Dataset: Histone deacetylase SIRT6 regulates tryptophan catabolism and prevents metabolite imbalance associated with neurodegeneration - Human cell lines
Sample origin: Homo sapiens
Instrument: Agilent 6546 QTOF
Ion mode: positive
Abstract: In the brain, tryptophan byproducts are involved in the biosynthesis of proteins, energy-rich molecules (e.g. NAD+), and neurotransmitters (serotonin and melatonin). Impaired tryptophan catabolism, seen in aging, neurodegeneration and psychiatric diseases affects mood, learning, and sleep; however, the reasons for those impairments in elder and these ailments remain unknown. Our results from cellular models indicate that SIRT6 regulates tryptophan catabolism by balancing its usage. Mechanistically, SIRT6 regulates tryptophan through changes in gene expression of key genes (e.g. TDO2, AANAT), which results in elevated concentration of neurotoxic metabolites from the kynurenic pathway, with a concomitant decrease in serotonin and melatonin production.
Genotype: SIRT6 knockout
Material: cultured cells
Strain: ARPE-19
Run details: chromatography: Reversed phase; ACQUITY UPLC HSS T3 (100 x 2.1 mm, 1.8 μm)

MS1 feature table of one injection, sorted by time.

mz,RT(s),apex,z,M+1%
887.620,518,1.9e4,-,-
241.104,519,4.1e4,-,-
267.120,519,2.8e4,-,-
751.135,519,2.6e4,-,-
661.235,521,1.1e5,1,39
160.042,521,8.7e4,-,-
913.022,521,3.2e4,-,-
353.380,521,3.1e4,-,-
216.548,521,2.7e4,-,-
258.110,521,1.9e4,-,-
357.087,522,1.2e5,-,-
397.080,522,9.3e4,1,21
749.188,522,5.2e4,1,38
210.112,522,4.0e4,-,-
771.170,522,2.4e4,-,-
419.061,522,2.3e4,-,-
384.235,523,3.6e4,-,-
255.120,523,3.0e4,-,-
269.136,523,2.0e4,-,-
792.725,524,1.9e4,-,-
267.156,526,5.3e4,-,-
193.083,526,4.8e4,-,-
253.104,526,4.3e4,-,-
171.101,526,3.4e4,-,-
158.961,526,3.4e4,-,-
111.020,526,1.9e4,-,-
274.201,527,1.4e5,-,-
852.655,529,4.6e4,2,64
941.428,529,4.1e4,-,-
873.902,529,4.0e4,-,-
968.184,529,2.5e4,-,-
900.323,529,2.4e4,-,-
862.936,529,2.3e4,-,-
873.532,529,2.2e4,1,88
828.578,529,1.9e4,-,-
299.109,531,8.3e4,-,-
852.515,531,7.2e4,-,-
895.176,531,5.3e4,1,46
852.616,531,4.9e4,1,44
795.856,531,4.7e4,-,-
942.285,531,4.7e4,-,-
918.099,531,4.7e4,-,-
918.131,531,4.7e4,-,-
813.950,531,4.7e4,-,-
986.210,531,4.4e4,-,-
852.684,531,4.1e4,-,-
918.165,531,3.8e4,2,62
778.603,531,3.8e4,-,-
994.543,531,3.7e4,-,-
900.497,531,3.7e4,-,-
795.882,531,3.4e4,3,86
895.645,531,3.4e4,-,-
967.733,531,3.3e4,-,-
873.944,531,3.2e4,-,-
895.267,531,3.2e4,-,-
895.722,531,3.1e4,-,-
873.993,531,2.7e4,-,-
942.473,531,2.7e4,-,-
853.135,531,2.7e4,-,-
796.291,531,2.6e4,-,-
943.335,531,2.6e4,-,-
852.937,531,2.4e4,-,-
919.074,531,2.4e4,-,-
943.381,531,2.4e4,-,-
795.943,531,2.3e4,3,106
994.669,531,2.3e4,3,104
967.802,531,2.3e4,-,-
941.155,531,2.3e4,-,-
833.362,531,2.3e4,-,-
746.174,531,2.2e4,-,-
895.821,531,2.2e4,-,-
833.685,531,2.1e4,-,-
896.107,531,2.0e4,-,-
828.621,531,2.0e4,-,-
833.413,531,1.9e4,-,-
853.235,531,1.9e4,-,-
895.166,532,5.9e4,1,42
942.250,532,5.3e4,-,-
852.640,532,5.2e4,2,56
967.669,532,4.6e4,-,-
994.362,532,4.5e4,-,-
994.496,532,4.3e4,-,-
895.246,532,3.7e4,2,74
813.972,532,3.6e4,2,65
814.007,532,3.2e4,-,-
762.028,532,3.0e4,-,-
900.367,532,3.0e4,-,-
942.740,532,3.0e4,2,75
853.103,532,2.9e4,-,-
832.900,532,2.8e4,-,-
895.294,532,2.6e4,1,79
918.229,532,2.6e4,3,120
967.786,532,2.5e4,-,-
814.390,532,2.4e4,-,-
853.173,532,2.4e4,-,-
995.079,532,2.4e4,-,-
968.070,532,2.2e4,-,-
833.387,532,2.2e4,-,-
997.373,532,2.2e4,-,-
779.030,532,2.1e4,-,-
967.828,532,2.0e4,3,148
918.795,532,2.0e4,-,-
987.256,532,2.0e4,-,-
746.201,532,2.0e4,-,-
486.135,533,7.6e4,-,-
967.588,533,4.7e4,-,-
832.860,533,4.2e4,2,66
994.401,533,4.2e4,-,-
900.453,533,3.9e4,-,-
967.723,533,3.9e4,-,-
941.247,533,3.8e4,-,-
900.541,533,3.5e4,-,-
778.587,533,3.5e4,-,-
941.519,533,3.5e4,1,71
941.564,533,2.9e4,1,90
814.016,533,2.4e4,-,-
997.422,533,2.2e4,-,-
995.132,533,2.1e4,-,-
833.112,533,2.1e4,-,-
873.577,533,2.0e4,1,81
833.488,533,2.0e4,-,-
874.357,533,1.9e4,-,-
795.894,534,3.3e4,-,-
746.085,534,3.2e4,-,-
967.434,534,2.9e4,3,87
873.480,534,2.9e4,2,86
942.427,534,2.9e4,-,-
862.976,534,2.7e4,-,-
814.361,534,2.7e4,-,-
814.302,534,2.6e4,-,-
874.333,534,2.5e4,-,-
943.191,534,2.3e4,-,-
874.415,534,2.2e4,3,97
942.496,534,2.1e4,-,-
853.359,534,1.9e4,-,-
895.846,534,1.9e4,-,-
833.066,534,1.9e4,-,-
239.089,536,1.2e5,-,-
986.163,536,4.1e4,1,48
873.441,536,3.5e4,1,60
985.972,536,3.3e4,-,-
746.130,536,2.6e4,-,-
833.349,536,2.4e4,3,79
942.898,536,2.3e4,-,-
994.934,536,2.2e4,-,-
986.448,536,2.2e4,-,-
985.876,536,2.2e4,-,-
778.537,537,4.6e4,-,-
873.392,537,4.6e4,-,-
941.292,537,3.9e4,-,-
778.573,537,3.6e4,-,-
942.701,537,3.3e4,-,-
900.627,537,2.9e4,-,-
900.671,537,2.7e4,-,-
873.701,537,2.7e4,3,90
918.200,537,2.6e4,1,76
900.716,537,2.2e4,-,-
942.969,537,2.1e4,-,-
223.094,538,6.4e4,-,-
986.067,538,4.3e4,-,-
852.665,538,3.9e4,-,-
986.258,538,3.6e4,-,-
873.465,538,3.2e4,2,77
942.722,538,2.3e4,3,93
896.284,538,2.2e4,-,-
986.115,539,4.4e4,-,-
941.474,539,4.0e4,-,-
215.097,539,3.3e4,-,-
873.824,539,3.3e4,1,62
942.804,539,3.0e4,-,-
863.019,539,2.8e4,-,-
873.960,539,2.7e4,2,77
814.334,539,2.5e4,-,-
942.407,539,2.5e4,-,-
918.218,539,2.3e4,-,-
942.882,539,2.3e4,-,-
863.102,539,2.2e4,-,-
941.609,539,2.1e4,-,-
942.944,539,1.9e4,-,-
89.060,541,8.2e4,-,-
208.191,541,7.1e4,-,-
330.227,541,3.3e4,-,-
746.112,541,3.1e4,-,-
918.677,541,2.8e4,-,-
730.908,541,2.3e4,-,-
873.660,541,2.3e4,2,96
942.820,541,2.3e4,2,107
746.180,541,2.2e4,-,-
852.796,541,2.0e4,-,-
373.061,542,8.2e4,-,-
986.018,542,4.2e4,-,-
986.306,542,3.8e4,-,-
873.747,542,3.4e4,2,60
900.584,542,3.2e4,-,-
941.201,542,3.1e4,-,-
852.736,542,2.6e4,-,-
874.076,542,2.4e4,-,-
778.931,542,2.3e4,-,-
942.864,542,2.3e4,-,-
900.280,542,2.2e4,-,-
814.054,542,2.1e4,-,-
862.893,542,2.0e4,-,-
918.815,542,2.0e4,-,-
796.351,542,1.9e4,-,-
873.267,543,7.1e4,-,-
873.339,543,6.0e4,2,57
895.066,543,5.9e4,1,37
873.378,543,5.1e4,2,77
942.254,543,4.7e4,2,58
918.150,543,4.6e4,-,-
211.094,543,4.6e4,-,-
941.383,543,4.5e4,1,72
942.334,543,4.2e4,2,68
941.338,543,3.9e4,-,-
873.450,543,3.5e4,3,107
895.276,543,3.3e4,2,83
985.925,543,2.9e4,-,-
778.615,543,2.8e4,-,-
873.092,543,2.8e4,3,138
852.711,543,2.8e4,3,104
986.352,543,2.7e4,-,-
863.060,543,2.7e4,-,-
995.021,543,2.7e4,-,-
746.161,543,2.6e4,-,-
895.312,543,2.5e4,-,-
942.870,543,2.4e4,-,-
918.731,543,2.4e4,-,-
814.414,543,2.4e4,-,-
796.206,543,2.3e4,-,-
814.426,543,2.3e4,-,-
918.244,543,2.3e4,3,117
853.188,543,2.2e4,-,-
918.280,543,2.2e4,-,-
762.108,543,2.0e4,-,-
832.789,544,6.8e4,-,-
852.514,544,6.7e4,-,-
895.149,544,5.4e4,-,-
895.196,544,5.0e4,-,-
994.471,544,5.0e4,-,-
942.289,544,4.7e4,2,88
895.227,544,4.4e4,-,-
967.700,544,4.1e4,-,-
918.178,544,4.0e4,-,-
895.244,544,3.9e4,-,-
900.410,544,3.8e4,-,-
832.875,544,3.5e4,-,-
994.558,544,3.4e4,2,87
994.599,544,3.2e4,2,86
795.907,544,3.2e4,-,-
873.489,544,3.0e4,-,-
852.731,544,3.0e4,2,68
895.593,544,3.0e4,-,-
994.642,544,2.9e4,2,80
814.288,544,2.6e4,-,-
762.067,544,2.6e4,-,-
873.517,544,2.5e4,3,135
795.924,544,2.5e4,3,113
968.239,544,2.5e4,-,-
943.108,544,2.4e4,3,89
852.747,544,2.4e4,2,85
833.746,544,2.4e4,-,-
762.082,544,2.3e4,-,-
943.420,544,2.3e4,-,-
832.942,544,2.3e4,-,-
853.218,544,2.3e4,3,98
874.289,544,2.1e4,-,-
795.970,544,2.1e4,-,-
730.945,544,2.0e4,-,-
853.383,544,1.9e4,-,-
832.976,544,1.9e4,-,-
746.224,544,1.8e4,-,-
874.770,544,1.8e4,-,-
257.136,546,7.9e4,-,-
286.201,546,7.8e4,-,-
832.810,546,6.0e4,-,-
813.910,546,5.0e4,-,-
873.411,546,4.8e4,2,59
832.832,546,4.8e4,-,-
918.119,546,4.5e4,1,54
967.644,546,4.4e4,-,-
778.561,546,4.1e4,-,-
813.957,546,3.7e4,-,-
761.976,546,3.3e4,-,-
762.017,546,3.3e4,-,-
852.692,546,3.2e4,3,83
762.059,546,3.2e4,-,-
813.985,546,2.9e4,-,-
814.249,546,2.8e4,-,-
813.998,546,2.6e4,-,-
853.155,546,2.6e4,-,-
994.611,546,2.6e4,3,90
873.506,546,2.5e4,-,-
967.422,546,2.3e4,3,129
994.241,546,2.3e4,3,164
918.765,546,2.3e4,3,87
895.326,546,2.2e4,-,-
968.267,546,2.2e4,-,-
919.042,546,2.1e4,-,-
987.114,546,2.0e4,-,-
994.879,546,2.0e4,-,-
995.579,546,1.9e4,-,-
943.025,546,1.9e4,-,-
988.707,547,1.6e5,1,30
988.530,547,1.4e5,-,-
988.824,547,1.3e5,1,62
933.723,547,1.0e5,1,26
933.668,547,9.2e4,-,-
990.059,547,8.4e4,-,-
989.940,547,8.2e4,1,44
988.352,547,6.3e4,-,-
813.797,547,6.2e4,-,-
795.839,547,5.4e4,-,-
934.057,547,5.1e4,-,-
934.890,547,4.8e4,-,-
990.235,547,4.2e4,-,-
884.791,547,3.9e4,1,54
884.633,547,3.9e4,-,-
934.833,547,3.7e4,-,-
988.295,547,3.7e4,-,-
884.528,547,3.1e4,-,-
935.222,547,3.0e4,1,68
994.633,547,2.8e4,2,83
994.994,547,2.8e4,-,-
995.162,547,2.8e4,-,-
992.527,547,2.7e4,-,-
992.584,547,2.7e4,-,-
884.474,547,2.6e4,-,-
874.318,547,2.6e4,-,-
932.884,547,2.5e4,-,-
746.127,547,2.5e4,-,-
852.956,547,2.4e4,-,-
933.446,547,2.4e4,-,-
746.143,547,2.2e4,-,-
990.352,547,2.1e4,-,-
936.331,547,2.1e4,-,-
873.551,547,2.0e4,-,-
993.758,547,2.0e4,-,-
833.398,547,1.9e4,-,-
968.296,547,1.8e4,3,121
988.766,548,1.4e5,1,47
988.471,548,1.3e5,-,-
988.884,548,1.1e5,1,76
933.779,548,1.0e5,1,30
989.999,548,8.7e4,1,53
988.411,548,8.7e4,-,-
988.942,548,7.7e4,-,-
990.117,548,6.9e4,-,-
933.612,548,6.8e4,3,119
934.002,548,6.1e4,1,79
989.002,548,5.7e4,-,-
935.112,548,5.4e4,-,-
935.055,548,5.4e4,1,44
884.686,548,5.0e4,-,-
989.060,548,4.9e4,-,-
933.555,548,4.8e4,3,186
934.943,548,4.6e4,-,-
934.113,548,4.5e4,-,-
991.352,548,3.8e4,1,67
884.580,548,3.8e4,-,-
933.501,548,3.7e4,3,249
884.738,548,3.7e4,1,52
991.410,548,3.6e4,1,81
884.844,548,3.4e4,1,69
990.295,548,3.3e4,-,-
991.469,548,3.1e4,1,93
989.117,548,3.0e4,-,-
918.203,548,3.0e4,3,84
991.527,548,2.6e4,-,-
884.950,548,2.6e4,-,-
935.277,548,2.6e4,1,93
331.208,548,2.6e4,-,-
992.702,548,2.5e4,-,-
874.365,548,2.3e4,-,-
992.644,548,2.2e4,-,-
874.179,548,2.2e4,-,-
896.120,548,2.2e4,-,-
991.583,548,2.2e4,-,-
989.176,548,2.2e4,-,-
990.176,549,5.2e4,-,-
991.298,549,5.0e4,1,46
795.865,549,4.0e4,-,-
895.228,549,3.1e4,-,-
935.167,549,2.9e4,-,-
942.762,549,2.8e4,-,-
995.287,549,2.2e4,-,-
936.389,549,2.1e4,-,-
833.309,549,2.1e4,-,-
968.593,549,2.1e4,-,-
307.111,551,1.5e5,-,-
329.093,551,1.3e5,-,-
197.115,551,1.2e5,-,-
351.100,551,7.3e4,-,-
258.243,551,7.2e4,-,-
968.718,551,2.7e4,-,-
942.721,551,2.1e4,-,-
325.198,551,2.1e4,-,-
778.495,552,3.6e4,-,-
917.916,552,3.1e4,-,-
873.120,552,3.0e4,-,-
318.300,552,3.0e4,-,-
